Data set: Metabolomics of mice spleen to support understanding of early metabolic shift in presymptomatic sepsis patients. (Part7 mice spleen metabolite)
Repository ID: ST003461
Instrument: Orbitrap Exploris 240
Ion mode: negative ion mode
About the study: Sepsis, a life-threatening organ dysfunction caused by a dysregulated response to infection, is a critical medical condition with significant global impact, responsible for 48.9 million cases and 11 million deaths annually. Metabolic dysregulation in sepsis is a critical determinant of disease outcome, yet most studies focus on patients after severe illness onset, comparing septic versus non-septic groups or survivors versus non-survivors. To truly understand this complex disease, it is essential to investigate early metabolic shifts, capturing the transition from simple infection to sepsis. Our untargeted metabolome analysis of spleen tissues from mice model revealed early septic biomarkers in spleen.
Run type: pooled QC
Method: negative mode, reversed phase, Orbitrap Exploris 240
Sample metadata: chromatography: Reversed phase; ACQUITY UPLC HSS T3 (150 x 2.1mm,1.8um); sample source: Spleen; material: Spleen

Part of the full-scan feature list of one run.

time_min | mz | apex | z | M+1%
6.84 | 606.388 | 2.5e5 | - | -
6.84 | 428.202 | 1.8e5 | - | -
6.84 | 563.124 | 7.7e4 | - | -
6.84 | 271.065 | 7.3e4 | - | -
6.84 | 531.186 | 7.3e4 | - | -
6.84 | 444.197 | 7.0e4 | - | -
6.85 | 402.021 | 5.0e5 | 1 | 25
6.85 | 377.081 | 4.9e5 | 1 | 20
6.85 | 345.143 | 4.8e5 | - | -
6.85 | 406.084 | 2.6e5 | - | -
6.85 | 413.131 | 2.2e5 | 1 | 19
6.85 | 445.068 | 2.1e5 | 1 | 18
6.85 | 420.083 | 2.0e5 | - | -
6.85 | 418.084 | 1.9e5 | - | -
6.85 | 435.056 | 1.7e5 | - | -
6.85 | 367.052 | 1.7e5 | - | -
6.85 | 313.133 | 1.6e5 | - | -
6.85 | 608.230 | 1.3e5 | - | -
6.85 | 563.194 | 1.3e5 | - | -
6.85 | 523.011 | 1.2e5 | - | -
6.85 | 393.125 | 1.2e5 | - | -
6.85 | 376.073 | 1.2e5 | - | -
6.85 | 410.054 | 1.0e5 | - | -
6.85 | 490.066 | 1.0e5 | - | -
6.85 | 513.055 | 9.5e4 | - | -
6.85 | 425.027 | 9.0e4 | 1 | 44
6.85 | 230.140 | 8.6e4 | - | -
6.85 | 903.495 | 7.8e4 | - | -
6.85 | 590.999 | 6.9e4 | - | -
6.85 | 362.133 | 6.7e4 | - | -
6.85 | 369.049 | 6.5e4 | - | -
6.85 | 321.163 | 6.2e4 | - | -
6.85 | 335.115 | 5.8e4 | - | -
6.85 | 475.101 | 5.6e4 | - | -
6.86 | 614.239 | 4.0e5 | 1 | 28
6.86 | 300.193 | 3.8e5 | - | -
6.86 | 129.936 | 3.7e5 | - | -
6.86 | 641.258 | 3.4e5 | - | -
6.86 | 637.246 | 2.1e5 | 1 | 41
6.86 | 578.263 | 1.8e5 | - | -
6.86 | 673.313 | 1.6e5 | - | -
6.86 | 570.221 | 1.3e5 | - | -
6.86 | 856.426 | 1.0e5 | - | -
6.86 | 474.239 | 9.5e4 | - | -
6.86 | 236.979 | 8.9e4 | - | -
6.86 | 414.186 | 5.7e4 | - | -
6.87 | 692.255 | 4.5e5 | 1 | 43
6.87 | 937.458 | 2.3e5 | 1 | 53
6.87 | 340.224 | 2.0e5 | - | -
6.87 | 723.186 | 1.0e5 | - | -
6.87 | 357.948 | 9.4e4 | - | -
6.87 | 311.943 | 7.9e4 | - | -
6.87 | 301.914 | 7.9e4 | - | -
6.87 | 713.157 | 7.3e4 | - | -
6.88 | 844.445 | 9.9e4 | 2 | 88
6.88 | 172.098 | 8.4e4 | - | -
6.89 | 350.151 | 2.0e5 | - | -
6.89 | 673.819 | 1.5e5 | 2 | 60
6.89 | 362.208 | 1.2e5 | - | -
6.89 | 371.230 | 6.5e4 | - | -
6.89 | 502.268 | 5.9e4 | - | -
6.90 | 545.252 | 4.3e5 | 1 | 33
6.90 | 357.128 | 2.4e5 | - | -
6.90 | 289.141 | 2.1e5 | - | -
6.90 | 243.135 | 1.1e5 | - | -
6.91 | 562.268 | 4.0e5 | 1 | 30
6.91 | 446.034 | 1.7e5 | - | -
6.91 | 488.066 | 9.0e4 | - | -
6.91 | 498.095 | 6.4e4 | - | -
6.91 | 617.331 | 6.4e4 | - | -
6.91 | 133.907 | 5.7e4 | - | -
6.91 | 131.071 | 5.7e4 | - | -
6.93 | 456.063 | 2.4e5 | 1 | 29
6.93 | 372.214 | 1.2e5 | - | -
6.93 | 379.128 | 7.6e4 | - | -
6.94 | 461.089 | 1.4e5 | - | -
6.94 | 430.160 | 1.4e5 | - | -
6.94 | 723.336 | 1.0e5 | 1 | 42
6.94 | 358.198 | 1.0e5 | 1 | 25
6.94 | 348.193 | 1.0e5 | - | -
6.94 | 384.154 | 8.9e4 | - | -
6.94 | 451.060 | 7.9e4 | - | -
6.94 | 791.324 | 6.4e4 | - | -
6.94 | 416.092 | 5.9e4 | - | -
6.95 | 748.847 | 4.1e5 | 2 | 81
6.95 | 274.166 | 8.1e4 | - | -
6.95 | 713.308 | 7.5e4 | - | -
6.95 | 344.219 | 6.7e4 | - | -
6.96 | 384.175 | 1.8e5 | - | -
6.96 | 202.109 | 1.1e5 | - | -
6.96 | 333.178 | 9.8e4 | - | -
6.96 | 427.256 | 7.8e4 | - | -
6.96 | 827.883 | 6.4e4 | 2 | 93
6.97 | 494.155 | 8.8e4 | - | -
6.97 | 514.326 | 6.9e4 | - | -
6.97 | 565.323 | 6.8e4 | - | -
6.97 | 487.306 | 5.9e4 | - | -
6.98 | 476.273 | 4.4e5 | - | -
6.98 | 459.283 | 4.1e5 | 1 | 26
6.98 | 413.277 | 2.9e5 | 1 | 20
6.98 | 272.162 | 2.6e5 | - | -
6.98 | 386.155 | 2.3e5 | - | -
6.98 | 472.260 | 1.5e5 | 1 | 28
6.98 | 211.109 | 6.0e4 | - | -
6.99 | 588.344 | 4.7e5 | 1 | 26
6.99 | 615.409 | 1.8e5 | - | -
6.99 | 756.525 | 1.8e5 | - | -
6.99 | 498.330 | 1.7e5 | 1 | 26
6.99 | 612.323 | 7.6e4 | - | -
6.99 | 318.193 | 6.7e4 | - | -
7.00 | 171.066 | 3.7e5 | 1 | 8
7.00 | 410.227 | 3.3e5 | 1 | 17
7.00 | 442.165 | 2.3e5 | - | -
7.00 | 401.223 | 2.2e5 | 1 | 19
7.00 | 478.215 | 1.8e5 | - | -
7.00 | 441.157 | 1.6e5 | - | -
7.00 | 431.128 | 1.4e5 | - | -
7.00 | 432.136 | 1.3e5 | - | -
7.00 | 468.113 | 1.3e5 | - | -
7.00 | 395.151 | 1.2e5 | - | -
7.00 | 471.168 | 1.1e5 | - | -
7.00 | 487.162 | 1.1e5 | - | -
7.00 | 478.142 | 1.0e5 | - | -
7.00 | 488.170 | 1.0e5 | - | -
7.00 | 127.076 | 9.7e4 | - | -
7.00 | 334.177 | 9.5e4 | - | -
7.00 | 427.218 | 9.2e4 | - | -
7.00 | 398.160 | 8.5e4 | - | -
7.00 | 396.159 | 8.4e4 | - | -
7.00 | 510.151 | 7.2e4 | - | -
7.00 | 556.158 | 7.1e4 | - | -
7.00 | 470.109 | 7.0e4 | - | -
7.00 | 437.163 | 7.0e4 | - | -
7.00 | 196.025 | 6.2e4 | - | -
7.01 | 173.082 | 4.6e5 | - | -
7.01 | 872.956 | 4.0e5 | 2 | 93
7.01 | 350.151 | 2.2e5 | - | -
7.01 | 199.043 | 7.0e4 | - | -
7.01 | 103.040 | 6.8e4 | - | -
7.02 | 244.985 | 3.1e5 | - | -
7.02 | 180.989 | 1.3e5 | - | -
7.04 | 376.224 | 2.4e5 | 1 | 19
7.04 | 734.850 | 1.3e5 | 2 | 80
7.04 | 458.212 | 1.0e5 | - | -
7.04 | 490.218 | 7.5e4 | - | -
7.04 | 303.102 | 6.7e4 | - | -
7.05 | 274.112 | 2.4e5 | - | -
7.05 | 374.210 | 8.1e4 | - | -
7.05 | 591.208 | 7.9e4 | - | -
7.05 | 477.215 | 6.6e4 | - | -
7.06 | 557.331 | 2.0e5 | - | -
7.06 | 273.146 | 6.8e4 | - | -
7.06 | 157.087 | 6.3e4 | - | -
7.07 | 487.306 | 6.4e4 | - | -
7.08 | 285.080 | 5.9e4 | - | -
7.09 | 441.308 | 3.2e5 | 1 | 28
7.09 | 356.255 | 2.1e5 | 1 | 21
7.09 | 596.292 | 1.6e5 | 1 | 37
7.09 | 555.301 | 1.2e5 | - | -
7.09 | 470.249 | 1.0e5 | - | -
7.09 | 545.295 | 9.3e4 | - | -
7.09 | 518.276 | 9.2e4 | - | -
7.09 | 255.088 | 8.8e4 | - | -
7.09 | 541.283 | 7.1e4 | - | -
7.09 | 182.989 | 6.8e4 | - | -
7.09 | 528.304 | 6.3e4 | - | -
7.10 | 230.986 | 1.2e5 | - | -
7.10 | 690.276 | 9.1e4 | 1 | 44
7.11 | 227.093 | 1.8e5 | - | -
7.11 | 702.347 | 1.7e5 | 1 | 49
7.11 | 261.134 | 1.5e5 | - | -
7.11 | 271.166 | 1.5e5 | - | -
7.11 | 776.894 | 8.0e4 | 2 | 74
7.13 | 388.246 | 6.6e4 | - | -
7.16 | 372.214 | 3.0e5 | 1 | 19
7.16 | 155.874 | 1.7e5 | - | -
7.17 | 486.207 | 1.7e5 | - | -
7.18 | 376.224 | 1.3e5 | - | -
7.19 | 239.093 | 3.1e5 | - | -
7.19 | 398.191 | 6.6e4 | - | -
7.19 | 195.103 | 5.8e4 | - | -
7.19 | 101.981 | 5.7e4 | - | -
7.20 | 125.873 | 4.2e5 | - | -
7.20 | 127.870 | 2.7e5 | - | -
7.20 | 193.877 | 1.5e5 | - | -
7.20 | 234.924 | 1.0e5 | - | -
7.20 | 153.900 | 9.3e4 | - | -
7.20 | 289.934 | 6.8e4 | - | -
7.20 | 203.886 | 6.4e4 | - | -
7.20 | 441.308 | 5.9e4 | - | -
7.21 | 215.869 | 4.5e5 | - | -
7.21 | 217.866 | 2.8e5 | - | -
7.21 | 149.887 | 1.3e5 | - | -
7.21 | 205.840 | 1.1e5 | - | -
7.21 | 207.837 | 1.0e5 | - | -
7.21 | 224.895 | 9.4e4 | - | -
7.21 | 148.879 | 8.3e4 | - | -
7.22 | 211.918 | 3.8e5 | - | -
7.22 | 167.928 | 1.9e5 | - | -
7.22 | 197.890 | 1.0e5 | - | -
